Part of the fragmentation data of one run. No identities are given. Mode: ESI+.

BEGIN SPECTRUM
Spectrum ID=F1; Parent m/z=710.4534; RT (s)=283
m/z                   relative abundance
704.3839              455
704.2137              2135
695.5026              10000
695.4037              2871
644.2939              905
641.3411              648
624.3194              7402
623.3223              311
622.3174              724
621.3101              578
580.5352              672
568.2553              984
512.1948              1269
511.1977              751
510.1923              355
455.1341              379
447.1192              492
431.0876              353
373.1013              732
372.1033              323
371.0987              455
359.0271              308
357.0697              587
356.0703              309
355.0668              550
89.1158               1659
89.0714               302
88.1129               5988
END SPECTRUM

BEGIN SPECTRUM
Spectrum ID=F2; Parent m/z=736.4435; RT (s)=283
m/z                   relative abundance
736.4418              823
710.4208              10000
695.5015              1704
695.3997              416
624.3201              1154
621.3124              322
116.1433              1124
END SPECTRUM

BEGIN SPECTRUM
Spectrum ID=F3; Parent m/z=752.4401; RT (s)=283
m/z                   relative abundance
752.4398              2725
736.4632              750
736.4280              575
710.4221              10000
695.4995              1769
695.4020              390
624.3225              1050
621.3101              357
132.1379              6582
END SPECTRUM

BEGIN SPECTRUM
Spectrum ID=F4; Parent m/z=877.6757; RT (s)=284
m/z                   relative abundance
856.5115              9004
764.4180              588
752.4381              758
710.4201              2108
695.5024              375
671.5024              10000
663.3198              582
621.3063              2395
565.2478              347
509.1903              303
385.2751              742
END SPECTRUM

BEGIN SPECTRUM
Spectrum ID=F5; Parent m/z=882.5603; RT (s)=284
m/z                   relative abundance
856.5149              547
697.5098              10000
696.5082              2050
695.5045              1260
671.5053              556
END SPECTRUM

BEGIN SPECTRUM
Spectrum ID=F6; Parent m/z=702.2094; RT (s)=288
m/z                   relative abundance
702.2147              4431
667.1763              533
621.3114              10000
565.2498              2554
509.1855              6094
453.1235              2159
445.1178              2285
433.1561              549
429.0892              1648
397.0595              477
371.1018              2595
359.0291              986
355.0694              2225
335.1778              605
299.0619              690
297.0836              393
285.0085              349
279.1151              1044
271.2060              592
223.0539              2128
END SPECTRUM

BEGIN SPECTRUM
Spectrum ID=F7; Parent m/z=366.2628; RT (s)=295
m/z                   relative abundance
366.2637              1110
301.1415              9614
88.1129               10000
END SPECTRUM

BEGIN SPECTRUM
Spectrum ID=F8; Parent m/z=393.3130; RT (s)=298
m/z                   relative abundance
313.2123              601
313.1524              1043
281.1730              313
251.1780              377
251.1299              377
205.0865              1119
169.0395              532
168.0381              887
167.0320              626
151.0285              2876
150.0254              5391
149.0225              10000
122.0335              341
121.0291              396
71.0878               354
57.0736               497
END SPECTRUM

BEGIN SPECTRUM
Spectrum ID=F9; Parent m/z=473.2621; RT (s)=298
m/z                   relative abundance
473.2637              1696
417.1518              362
393.3136              479
393.2899              3562
393.2329              511
313.2096              342
313.1495              1595
281.1725              540
280.1594              312
251.0438              459
205.0978              382
169.0398              891
168.0364              1225
167.0331              936
151.0280              3501
150.0266              6094
149.0228              10000
59.0628               1749
END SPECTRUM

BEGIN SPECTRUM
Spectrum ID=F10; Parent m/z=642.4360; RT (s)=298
m/z                   relative abundance
642.4359              5464
625.4127              10000
539.5450              401
539.5074              631
539.4795              507
539.4559              1097
539.4318              1174
539.3953              684
539.3635              507
539.3160              301
522.4153              6509
505.3592              548
492.4270              372
492.3870              1656
475.3102              443
475.2873              559
473.3478              508
473.2776              911
417.1530              368
413.2683              413
393.2988              1576
393.2203              332
385.2879              563
363.1751              329
252.1208              1459
235.0963              475
234.1139              377
208.1275              410
206.1168              656
191.1044              1864
189.0868              398
163.1125              480
149.0953              1203
129.0529              329
119.0835              507
105.0710              875
END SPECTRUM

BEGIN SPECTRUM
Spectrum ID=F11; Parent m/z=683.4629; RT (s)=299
m/z                   relative abundance
683.4655              10000
642.5757              386
642.5273              822
642.4404              4348
625.4131              7290
625.3149              374
623.3382              391
623.3113              394
607.3953              222
539.4495              1552
522.4151              2693
505.3467              542
501.3100              265
492.4000              594
475.2970              252
473.3464              248
473.3271              316
473.2734              221
393.2960              366
385.2976              531
363.1751              226
252.1242              461
191.1057              355
59.0627               1503
END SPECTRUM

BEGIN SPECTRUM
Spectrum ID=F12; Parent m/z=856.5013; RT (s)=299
m/z                   relative abundance
683.6164              498
683.5709              613
683.4680              10000
683.3727              863
671.5287              1334
671.4975              4487
642.5202              553
642.4363              2587
625.4097              4545
623.3106              1021
539.4346              469
522.4146              1085
393.2850              380
385.2799              621
59.0627               736
END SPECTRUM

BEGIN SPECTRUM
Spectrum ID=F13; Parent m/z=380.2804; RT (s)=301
m/z                   relative abundance
376.3584              716
354.3736              10000
284.2931              903
149.0231              1719
102.1284              4143
END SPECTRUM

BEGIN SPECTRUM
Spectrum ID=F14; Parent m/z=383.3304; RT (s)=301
m/z                   relative abundance
383.3313              4678
380.3205              330
380.2733              453
380.2292              458
376.3549              989
376.3158              596
354.3740              10000
354.2714              318
337.2231              690
301.1419              2690
284.2939              1208
279.1659              518
149.0216              1333
END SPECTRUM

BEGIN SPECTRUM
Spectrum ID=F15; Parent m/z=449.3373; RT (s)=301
m/z                   relative abundance
449.3366              2852
412.4205              312
412.2910              411
395.3883              381
395.2695              351
383.3319              2268
354.3730              2449
301.1412              684
59.0624               10000
END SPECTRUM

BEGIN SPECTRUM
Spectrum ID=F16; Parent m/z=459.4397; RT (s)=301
m/z                   relative abundance
449.3391              10000
449.2285              529
412.4225              444
412.3846              338
412.2946              1029
412.2531              486
395.4058              435
395.3822              692
395.2687              851
395.2485              310
383.3287              5008
380.2756              820
376.3661              323
354.3731              4969
326.3122              1067
325.3140              1044
301.1413              1888
284.2977              607
175.1512              1192
174.1487              1878
157.1425              307
156.1337              730
END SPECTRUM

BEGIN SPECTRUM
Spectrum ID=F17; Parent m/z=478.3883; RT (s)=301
m/z                   relative abundance
478.3860              2451
459.4236              6489
449.3401              2512
412.2866              422
395.3846              388
383.3316              1053
354.3737              1154
326.3127              739
301.1420              479
175.1521              396
174.1477              635
88.1127               10000
END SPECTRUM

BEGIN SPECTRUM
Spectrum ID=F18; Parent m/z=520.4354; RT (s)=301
m/z                   relative abundance
520.4315              773
478.3928              5977
478.3506              974
459.4217              10000
459.2555              400
459.1930              350
449.3358              4429
412.4055              475
412.2971              471
412.2794              474
395.2665              411
383.3279              1545
354.3725              2142
326.3143              579
301.1390              669
175.1535              433
174.1482              1077
130.1612              426
88.1134               2164
END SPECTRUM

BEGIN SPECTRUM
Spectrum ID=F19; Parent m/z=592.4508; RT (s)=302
m/z                   relative abundance
592.4531              10000
590.5648              105
534.3501              230
520.4423              484
520.3878              523
520.3441              267
520.3156              148
503.3022              107
478.4350              183
478.3898              2595
478.3436              123
459.4227              3440
449.4135              211
449.3375              1105
412.2794              106
395.2698              181
383.3322              829
354.3709              644
326.3148              269
325.3136              180
301.1334              134
174.1467              175
END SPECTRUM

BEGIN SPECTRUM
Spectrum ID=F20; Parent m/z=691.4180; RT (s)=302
m/z                   relative abundance
691.4197              953
592.4505              10000
520.4333              383
478.3869              1079
459.4232              2423
449.3373              570
413.2650              3840
354.3698              417
301.1410              1373
END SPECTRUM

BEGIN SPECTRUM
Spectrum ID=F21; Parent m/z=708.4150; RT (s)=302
m/z                   relative abundance
708.4173              10000
691.4801              276
691.4182              925
592.4519              4805
478.3869              494
459.4234              788
449.3348              319
413.2641              3198
354.3780              206
301.1423              1023
88.1126               2306
END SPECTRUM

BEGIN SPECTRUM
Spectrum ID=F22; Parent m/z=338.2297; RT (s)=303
m/z                   relative abundance
149.0224              10000
60.0823               550
60.0647               465
59.0619               3198
END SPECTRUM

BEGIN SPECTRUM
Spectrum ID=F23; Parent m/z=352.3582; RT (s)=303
m/z                   relative abundance
352.3566              10000
338.3403              4133
338.2407              623
338.2226              570
338.1841              399
335.2077              284
321.3112              556
209.0768              426
191.0820              343
149.0230              9150
127.0841              280
115.0735              461
74.0973               2952
59.0641               453
END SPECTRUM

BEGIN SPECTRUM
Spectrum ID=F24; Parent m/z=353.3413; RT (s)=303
m/z                   relative abundance
338.3412              10000
338.2868              1222
338.2393              1150
338.2175              2760
335.2407              429
335.2019              429
321.1944              1261
280.0897              523
209.0713              339
195.0775              327
191.0743              324
177.1612              312
175.1380              310
168.0736              304
156.1411              634
153.1299              373
149.0214              9867
127.0838              969
125.0975              349
123.0881              347
75.1060               610
74.0981               2296
69.0707               2446
59.0663               390
END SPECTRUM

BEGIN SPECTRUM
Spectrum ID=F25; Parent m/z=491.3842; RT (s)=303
m/z                   relative abundance
455.3108              10000
455.2346              338
433.3318              7500
414.2700              1847
353.3670              1965
353.3427              1203
353.1738              352
352.3575              4849
352.2310              649
338.3440              1624
338.2331              848
289.1743              515
275.1607              359
239.2373              401
175.0213              343
149.0221              2776
59.0622               7134
END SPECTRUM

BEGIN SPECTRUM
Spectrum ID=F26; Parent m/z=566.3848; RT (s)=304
m/z                   relative abundance
566.3862              1324
491.3808              4822
491.3050              1168
474.3154              1353
455.4148              442
455.3576              402
455.3130              10000
433.3936              1528
433.3342              7754
433.2207              862
418.2586              308
414.2815              1340
414.2567              498
399.2909              1886
353.3524              2957
353.2309              354
352.3585              4441
338.3400              1251
338.2114              415
293.1776              548
275.1645              500
149.0218              1355
133.0624              611
END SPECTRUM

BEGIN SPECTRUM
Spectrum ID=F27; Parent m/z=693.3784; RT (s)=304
m/z                   relative abundance
579.5438              311
579.4936              523
579.4283              479
579.3159              628
579.2886              803
566.4955              404
491.4138              312
491.3824              1027
455.3098              3096
433.3295              1683
416.2162              374
415.2832              387
414.2679              527
413.2647              378
399.2850              897
353.3501              602
352.3566              1378
302.1425              373
301.1389              10000
59.0611               395
END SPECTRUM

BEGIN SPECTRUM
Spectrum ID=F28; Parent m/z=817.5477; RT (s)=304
m/z                   relative abundance
817.5455              10000
800.5229              1257
744.4518              2399
693.5043              182
693.4293              711
693.3819              1057
688.3953              5337
632.3327              1376
582.3550              288
579.2976              258
576.2634              616
526.2902              832
491.4004              187
491.3809              319
470.2302              751
455.3109              1032
433.3323              545
415.2799              187
414.2700              305
399.2897              341
364.1890              339
353.3497              179
352.3594              315
301.1396              2292
219.1734              2322
179.1046              562
163.1113              760
END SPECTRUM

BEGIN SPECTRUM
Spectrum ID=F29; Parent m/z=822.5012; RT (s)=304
m/z                   relative abundance
822.5068              9053
817.5448              10000
800.5244              1039
744.4572              2345
693.3981              919
688.3909              7446
632.3337              2529
576.2699              1188
526.2913              1229
470.2305              923
455.3104              537
433.3292              305
364.1863              592
301.1405              1181
219.1737              2467
179.1056              343
163.1109              926
END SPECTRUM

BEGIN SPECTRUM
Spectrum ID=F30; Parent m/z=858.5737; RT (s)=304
m/z                   relative abundance
858.5699              10000
822.5034              4431
817.5453              2510
800.5219              260
744.4591              538
693.3924              246
688.3967              1503
673.5165              2084
632.3318              517
604.3300              164
576.2685              252
526.2975              211
470.2281              214
301.1413              162
219.1729              249
59.0624               563
END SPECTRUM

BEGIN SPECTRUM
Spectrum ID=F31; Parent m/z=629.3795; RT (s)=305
m/z                   relative abundance
337.3127              696
337.2323              2363
337.2122              10000
337.1863              3657
279.0892              1584
261.1396              613
261.1209              1379
203.1215              1081
152.0463              468
59.0628               6475
END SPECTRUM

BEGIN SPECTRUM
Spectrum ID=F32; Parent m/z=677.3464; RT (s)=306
m/z                   relative abundance
677.3463              1198
675.5424              10000
675.4439              1326
670.5339              329
670.4947              668
670.4613              1036
653.4493              3967
629.5295              520
629.3976              392
519.3666              1908
501.3665              605
385.2949              1376
337.2131              382
239.2379              456
184.0732              5674
END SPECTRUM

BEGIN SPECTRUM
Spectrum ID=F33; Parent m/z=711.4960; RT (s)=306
m/z                   relative abundance
677.5450              3173
677.4857              3596
677.4453              835
677.4103              909
677.3533              1893
675.5454              10000
675.4600              345
675.4268              616
670.5524              368
670.4741              2185
653.5088              501
653.4472              2978
629.4964              317
629.3916              484
519.3660              1661
501.3717              443
501.3512              467
385.2974              1049
337.2209              418
185.0772              477
184.0728              3520
59.0628               2576
END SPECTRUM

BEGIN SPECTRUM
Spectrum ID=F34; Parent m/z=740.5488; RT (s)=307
m/z                   relative abundance
740.5540              643
722.5323              10000
722.4328              5283
711.5095              9922
711.4175              500
677.5340              620
677.4700              586
677.3494              320
675.5449              1785
621.3127              356
350.3388              318
184.0720              1873
END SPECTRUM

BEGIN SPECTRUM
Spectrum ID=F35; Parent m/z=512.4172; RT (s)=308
m/z                   relative abundance
512.4161              1120
487.3514              1107
487.3093              503
487.2766              302
487.2642              1171
487.2240              704
463.4095              392
417.1590              3176
410.4020              646
410.3342              461
410.2797              1015
391.2808              7686
340.3680              1219
340.3535              925
327.2062              989
301.1428              1683
279.1607              2153
228.9956              655
209.0839              527
207.0754              656
181.0422              307
167.0353              1119
165.0321              744
149.0230              10000
147.1183              856
147.0186              497
135.1194              397
133.0870              1096
59.0641               605
END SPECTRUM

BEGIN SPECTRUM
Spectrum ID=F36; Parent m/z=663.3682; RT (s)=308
m/z                   relative abundance
663.3716              4365
512.4851              715
512.4504              1238
512.4302              307
512.4150              2180
512.3406              920
512.3158              1589
487.4490              1163
487.4088              1395
487.3571              465
487.3306              775
487.2512              465
487.2185              310
477.4522              844
477.2184              460
421.3604              432
417.1720              2202
417.1469              2561
410.4341              427
410.2470              711
391.2855              10000
340.3675              1166
340.3477              583
327.2317              1016
327.1940              698
305.0312              490
301.1486              366
301.1317              670
279.1635              1257
279.1528              469
210.9893              408
167.0370              1588
165.0309              393
149.0230              7725
133.0820              324
59.0640               1888
END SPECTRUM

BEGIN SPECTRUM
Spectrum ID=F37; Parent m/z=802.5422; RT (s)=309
m/z                   relative abundance
784.6083              428
784.5740              781
710.6515              561
710.6230              1566
710.5855              510
710.5222              10000
710.4371              6665
710.3727              917
693.5162              806
692.5241              654
663.4962              1781
663.4680              971
663.4371              760
663.3741              1063
663.3511              443
512.4460              390
512.4209              681
512.4051              1367
512.3344              1472
487.3778              1182
487.2652              338
463.4034              618
417.1697              312
417.1515              1116
410.2670              387
391.2838              3406
340.3612              1376
327.1895              519
301.1467              664
279.1707              557
279.1554              685
184.0722              2844
149.0215              620
END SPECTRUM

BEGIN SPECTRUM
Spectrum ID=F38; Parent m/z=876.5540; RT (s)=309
m/z                   relative abundance
876.5541              10000
859.5335              387
808.5161              1793
802.5393              732
790.5320              140
710.5161              515
710.4127              302
693.4682              81
663.4785              113
663.3728              79
649.5223              100
623.5020              2542
599.5040              1748
391.2868              138
313.2729              136
184.0730              1897
END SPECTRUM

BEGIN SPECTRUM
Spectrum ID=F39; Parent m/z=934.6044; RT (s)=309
m/z                   relative abundance
930.5294              10000
876.5554              4646
843.4951              413
808.5143              403
745.5146              1537
723.5388              352
623.5037              323
599.5056              442
207.9977              495
END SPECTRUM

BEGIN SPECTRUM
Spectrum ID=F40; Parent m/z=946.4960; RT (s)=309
m/z                   relative abundance
946.4929              3179
934.6369              2649
930.5287              10000
876.5509              6890
859.4589              384
808.5037              302
749.4260              535
745.5209              1181
693.3550              352
599.5024              506
531.2148              1624
527.3026              315
END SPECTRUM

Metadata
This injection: run type: pooled QC
Dataset: Metabolomics Workbench ST000682 - GNPS - Retinal tissue knockout to study efflux of cholesterol (AGCA1/G1 double KO - TY and LysM cre) - part II
Repository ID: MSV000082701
